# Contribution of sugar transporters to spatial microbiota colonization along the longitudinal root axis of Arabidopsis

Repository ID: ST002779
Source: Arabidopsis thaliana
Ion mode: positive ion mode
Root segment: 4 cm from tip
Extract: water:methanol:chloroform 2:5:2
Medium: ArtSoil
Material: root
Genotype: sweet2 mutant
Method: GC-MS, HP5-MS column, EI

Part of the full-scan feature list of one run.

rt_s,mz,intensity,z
1023,158.0,1.3e3,-
1023,109.1,9.0e3,-
1023,241.1,8.9e3,-
1023,61.0,8.6e3,1
1023,89.0,8.3e3,-
1023,215.1,8.3e3,1
1023,99.1,7.8e3,-
1023,70.1,7.4e3,-
1023,327.2,7.0e3,1
1023,112.1,6.8e3,-
1023,135.1,6.1e3,1
1023,173.1,5.8e3,-
1023,229.1,5.6e3,-
1023,121.1,5.1e3,-
1023,311.2,5.1e3,1
1023,125.1,5.0e3,-
1023,157.0,4.6e3,-
1023,285.2,4.5e3,1
1023,244.1,4.5e3,-
1023,174.1,4.2e3,-
1023,68.1,4.2e3,-
1023,223.1,4.2e3,-
1023,283.1,3.9e3,1
1023,269.1,3.8e3,-
1023,101.0,3.7e3,-
1023,339.2,3.2e3,-
1023,87.0,3.1e3,-
1023,189.0,2.5e3,-
1023,110.1,2.4e3,-
1023,168.1,2.3e3,-
1023,153.0,2.2e3,-
1023,167.1,2.2e3,-
1023,100.0,1.7e3,-
1023,106.0,1.7e3,-
1023,163.0,1.6e3,-
1023,224.1,1.5e3,-
1023,88.0,1.4e3,-
1023,200.1,1.4e3,-
1023,94.1,1.3e3,-
1023,142.0,1.3e3,-
1023,325.1,1.3e3,-
1023,237.2,1.3e3,-
1023,219.1,1.2e3,-
1023,196.0,1.1e3,-
1023,138.0,1.0e3,-
1024,213.1,4.4e3,1
1024,115.0,4.3e3,-
1024,210.1,2.8e3,-
1024,155.1,2.3e3,-
1024,141.0,1.7e3,-
1024,266.1,1.4e3,-
1024,124.1,1.4e3,-
1024,102.0,1.3e3,-
1024,92.0,1.2e3,-
1024,195.0,1.1e3,-
1024,265.1,1.1e3,-
1025,331.1,1.1e3,-
1025,205.0,1.3e3,-
1025,226.0,1.1e3,-
1025,305.1,2.4e3,-
1025,394.1,1.7e3,-
1025,192.9,1.3e3,-
1025,308.1,1.1e3,-
1026,191.0,6.3e3,-
1026,204.1,3.9e3,-
1026,398.1,3.6e3,1
1026,422.1,3.4e3,-
1026,239.0,3.3e3,1
1026,369.1,3.1e3,-
1026,270.1,3.0e3,-
1026,345.1,2.5e3,-
1026,370.1,1.9e3,-
1026,225.0,1.6e3,-
1026,245.0,1.5e3,-
1026,373.0,1.5e3,-
1026,306.0,1.3e3,-
1026,383.0,1.3e3,-
1026,196.9,1.1e3,-
1026,589.2,1.1e3,1
1026,217.1,4.2e3,-
1026,587.3,3.2e3,1
1026,230.1,2.6e3,-
1026,318.1,2.5e3,-
1026,181.0,1.9e3,-
1026,407.1,1.9e3,1
1026,169.0,1.8e3,-
1026,497.1,1.7e3,1
1026,192.0,1.6e3,-
1026,423.1,1.6e3,1
1026,433.2,1.6e3,-
1026,387.0,1.5e3,-
1026,308.0,1.2e3,1
1026,432.2,1.2e3,-
1026,367.0,1.2e3,1
1026,319.1,1.2e3,-
1026,332.1,1.1e3,-
1026,389.1,1.3e3,1
1027,128.0,4.9e3,-
1027,218.0,2.0e3,-
1027,274.1,1.3e3,-
1027,259.1,1.1e3,-
1027,156.1,8.5e3,-
1027,183.0,4.6e3,-
1027,115.0,2.7e3,-
1027,326.1,1.8e3,-
1027,210.0,1.6e3,-
1027,297.0,1.5e3,-
1027,216.1,1.4e3,-
1027,139.0,1.2e3,-
1027,184.1,1.1e3,-
1027,242.1,8.6e3,-
1027,325.1,3.5e3,-
1027,100.0,2.6e3,-
1027,324.1,1.6e3,-
1027,516.2,1.2e3,-
1028,179.0,2.5e3,-
1032,333.1,8.5e3,-
1032,103.0,5.1e3,-
1032,172.0,1.9e3,-
1032,335.1,1.9e3,1
1032,394.1,1.5e3,1
1032,305.0,1.1e3,-
1032,334.1,3.2e3,-
1032,189.0,1.5e3,-
1037,282.0,1.8e3,-
1037,340.9,2.2e3,1
1037,222.0,1.7e3,-
1037,429.1,7.7e3,1
1037,295.1,1.7e3,1
1037,266.9,1.7e3,-
1037,283.0,1.4e3,-
1037,432.0,1.0e3,1
1038,355.0,7.3e3,1
1038,281.0,5.9e3,-
1038,221.1,5.8e3,-
1038,400.9,1.0e3,1
1038,415.0,1.0e3,-
1039,123.0,1.1e3,-
1040,152.1,2.1e3,-
1040,284.1,4.2e3,1
1040,70.0,2.5e3,-
1042,361.1,1.4e3,1
1043,331.0,1.2e3,-
1043,218.1,4.7e3,-
1043,219.1,1.3e3,-
1043,116.0,2.8e3,-
1043,161.0,1.8e3,1
1043,118.0,1.2e3,-
1044,117.0,6.5e3,-
1044,101.0,1.5e3,-
1047,97.0,1.0e3,-
1055,98.0,1.2e3,-
1057,205.0,1.3e3,-
1057,165.0,1.2e3,-
1057,290.1,2.8e3,1
1057,319.1,1.4e3,-
1058,342.0,1.4e3,-
1061,222.0,1.1e3,-
1062,221.0,3.6e3,-
1062,295.1,1.7e3,-
1068,355.2,1.4e3,-
1068,204.0,2.3e3,-
1069,217.1,5.4e3,-
1069,315.1,7.4e3,1
1069,101.0,1.1e3,-
1069,459.1,1.1e3,1
1070,299.0,5.0e3,1
1070,218.1,1.9e3,-
1070,357.0,1.5e3,-
1070,357.1,1.1e3,-
1070,387.1,1.9e3,-
1071,265.0,1.3e3,-
1074,205.0,1.2e3,-
1075,101.0,2.2e3,-
1075,210.9,1.6e3,-
1075,219.0,1.1e3,-
1075,315.1,5.3e3,1
1075,357.1,5.2e3,1
1075,129.0,4.6e3,-
1075,217.1,7.3e3,-
1075,247.1,6.9e3,1
1075,160.1,5.1e3,-
1075,204.1,2.6e3,-
1075,161.0,2.5e3,-
1075,331.1,2.3e3,-
1075,218.1,2.1e3,-
1075,471.2,2.1e3,-
1075,314.0,2.0e3,-
1075,130.0,1.9e3,-
1075,189.0,1.7e3,-
1075,116.0,1.5e3,-
1075,283.0,1.5e3,1
1075,186.0,1.3e3,-
1075,158.0,1.2e3,-
1075,332.1,1.1e3,-
1075,231.0,1.1e3,-
1075,157.0,2.7e3,-
1075,89.0,1.5e3,-
1075,134.9,1.4e3,-
1075,230.0,1.3e3,-
1075,472.1,1.1e3,-
1075,203.0,1.0e3,-
1075,341.0,1.7e3,-
1075,175.0,1.1e3,-
1081,116.0,1.4e3,-
1081,60.9,1.1e3,-
1081,185.1,1.0e3,-
1081,285.2,2.3e3,1
1081,267.0,1.6e3,-
1081,417.1,1.4e3,1
1081,245.0,1.3e3,-
1081,95.0,1.1e3,-
1083,357.1,1.6e3,1
1083,299.0,3.8e3,1
1083,387.1,3.4e3,1
1083,315.0,2.1e3,1
1083,156.9,1.2e3,-
1083,247.0,1.4e3,-
1086,112.0,1.1e3,-
1087,129.0,2.8e3,-
1087,70.0,1.2e3,-
1091,204.0,2.7e3,-
1091,218.0,1.3e3,-
1091,292.0,1.2e3,-
1091,219.0,1.1e3,-
1092,239.1,2.4e3,1
1093,144.0,1.1e3,-
1094,295.1,2.9e3,-
1094,264.9,1.3e3,-
1094,324.9,1.1e3,-
1094,503.1,3.6e3,-
1094,505.1,1.7e3,1
1094,369.1,1.3e3,-
1094,429.1,9.0e3,1
1094,341.0,3.5e3,-
1094,504.2,2.6e3,-
1094,266.9,2.3e3,1
1094,415.0,1.8e3,-
1094,326.9,1.6e3,-
1094,400.9,1.6e3,1
1094,342.0,1.4e3,-
1094,66.9,1.3e3,-
1094,192.0,1.1e3,-
1094,97.0,1.1e3,-
1094,296.0,1.1e3,-
1095,307.1,1.5e3,1
1095,332.1,1.1e3,-
1095,217.1,4.9e3,-
1095,331.1,2.6e3,-
1095,205.0,2.1e3,-
1095,204.0,1.9e3,-
1095,319.0,1.5e3,-
1095,259.0,1.3e3,-
1095,421.2,1.2e3,1
1095,305.0,1.1e3,-
1096,84.0,1.1e3,-
1101,96.8,1.0e3,-
1102,132.0,1.9e3,-
1102,145.0,1.3e3,-
1102,117.0,3.6e3,-
1102,369.3,2.5e3,1
1102,129.0,2.2e3,-
1103,115.9,1.2e3,-
1109,204.0,1.9e3,-
1109,182.1,1.1e3,-
1112,197.0,1.0e3,-
1113,315.1,3.7e3,1
1113,389.0,1.2e3,-
1113,318.1,5.1e3,1
1113,299.0,3.3e3,1
1113,387.1,1.6e3,1
1116,91.0,1.3e3,-
1118,295.0,1.7e3,1
1118,221.0,3.3e3,1
1120,218.0,1.1e3,-
1123,129.0,2.0e3,-
1123,201.0,1.1e3,-
1126,205.0,1.3e3,-
1126,360.1,1.2e3,-
1127,430.1,1.8e3,1
1131,318.1,1.4e3,-
1134,165.1,2.5e3,1
1137,204.1,3.0e3,-
1137,361.1,1.7e3,-
1140,130.0,1.7e3,-
1141,143.0,1.1e3,-
1141,169.0,1.3e3,-
1142,366.1,1.4e3,-
1142,245.0,1.6e3,-
1142,156.0,1.1e3,-
1142,218.0,1.5e3,-
1142,319.1,1.3e3,1
1142,157.0,1.3e3,-
1142,231.1,1.2e3,-
1142,217.1,5.2e3,-
1142,273.0,2.5e3,-
1143,363.1,2.1e3,1
1144,100.9,1.3e3,-
1144,117.0,4.9e3,1
1144,116.0,2.0e3,-
1144,161.0,1.9e3,1
1144,86.9,1.1e3,-
1146,271.0,1.8e3,-
1146,243.0,1.5e3,-
1146,200.0,1.3e3,-
1146,219.0,1.1e3,-
1146,84.0,1.0e3,-
1146,361.1,5.4e3,1
1146,172.0,2.9e3,-
1146,129.0,2.0e3,-
1146,169.0,1.7e3,-
1146,218.0,1.5e3,-
1146,289.1,1.4e3,1
1146,189.0,1.2e3,-
1147,176.9,1.1e3,-
1148,295.1,5.4e3,1
1148,415.0,2.6e3,1
1148,369.1,2.3e3,1
1148,327.0,2.1e3,1
1148,401.0,2.0e3,1
1148,265.0,1.7e3,-
1148,279.0,1.4e3,-
1148,341.0,4.8e3,1
1148,503.1,4.1e3,-
1148,266.9,3.1e3,-
1148,205.0,1.7e3,-
1148,505.1,1.6e3,1
1148,343.0,1.4e3,1
1148,324.9,1.3e3,-
1148,399.0,1.1e3,1
1148,504.1,2.6e3,-
1149,66.9,1.1e3,-
1152,96.9,1.1e3,-
1160,371.3,2.2e3,1
1167,361.1,1.7e3,-
1171,218.1,2.1e3,-
1171,295.0,1.3e3,-
1171,186.1,5.0e3,1
1171,221.0,3.2e3,1
1171,246.1,1.6e3,-
1171,355.0,1.2e3,-
1171,232.0,1.3e3,-
1175,315.0,1.4e3,-
1175,117.0,3.0e3,-
1175,397.2,1.7e3,1
1175,132.0,1.6e3,-
1175,145.0,1.4e3,-
1175,217.1,5.3e3,-
1175,169.0,1.4e3,-
1175,156.9,1.1e3,-
1176,361.1,3.9e3,1
1176,289.1,1.6e3,-
1176,271.0,1.3e3,-
1176,437.2,1.3e3,-
1176,96.9,1.2e3,-
1180,204.1,4.1e3,-
1182,66.9,1.1e3,-
1186,129.0,3.4e3,-
1197,128.0,2.2e3,-
1197,176.0,1.2e3,-
1197,142.0,6.3e3,-
1197,292.1,5.0e3,-
1197,279.0,3.7e3,-
1197,87.0,3.0e3,-
1197,111.0,2.3e3,-
1197,263.1,2.1e3,-
1197,228.1,2.1e3,-
1197,88.0,1.8e3,-
1197,235.0,1.6e3,1
1197,278.1,1.5e3,-
1198,246.1,9.1e3,-
1198,69.0,8.8e3,-
1198,241.1,8.3e3,-
1198,293.1,8.2e3,1
1198,233.1,8.2e3,-
1198,183.0,7.9e3,1
1198,101.0,7.7e3,-
1198,435.2,7.6e3,-
1198,177.0,7.1e3,1
1198,145.0,6.9e3,-
1198,227.1,6.9e3,-
1198,317.1,6.6e3,-
1198,163.0,6.2e3,1
1198,199.0,6.0e3,1
1198,113.0,5.8e3,-
1198,267.0,5.8e3,-
1198,109.0,5.6e3,1
1198,81.0,5.6e3,-
1198,255.1,5.5e3,-
1198,346.1,5.3e3,-
1198,141.1,5.3e3,-
1198,201.1,5.3e3,-
1198,173.0,5.2e3,-
1198,116.0,4.9e3,-
1198,102.0,4.7e3,-
1198,156.0,4.1e3,-
1198,153.0,3.9e3,-
1198,242.1,3.8e3,-
1198,318.1,3.7e3,-
1198,161.0,3.5e3,-
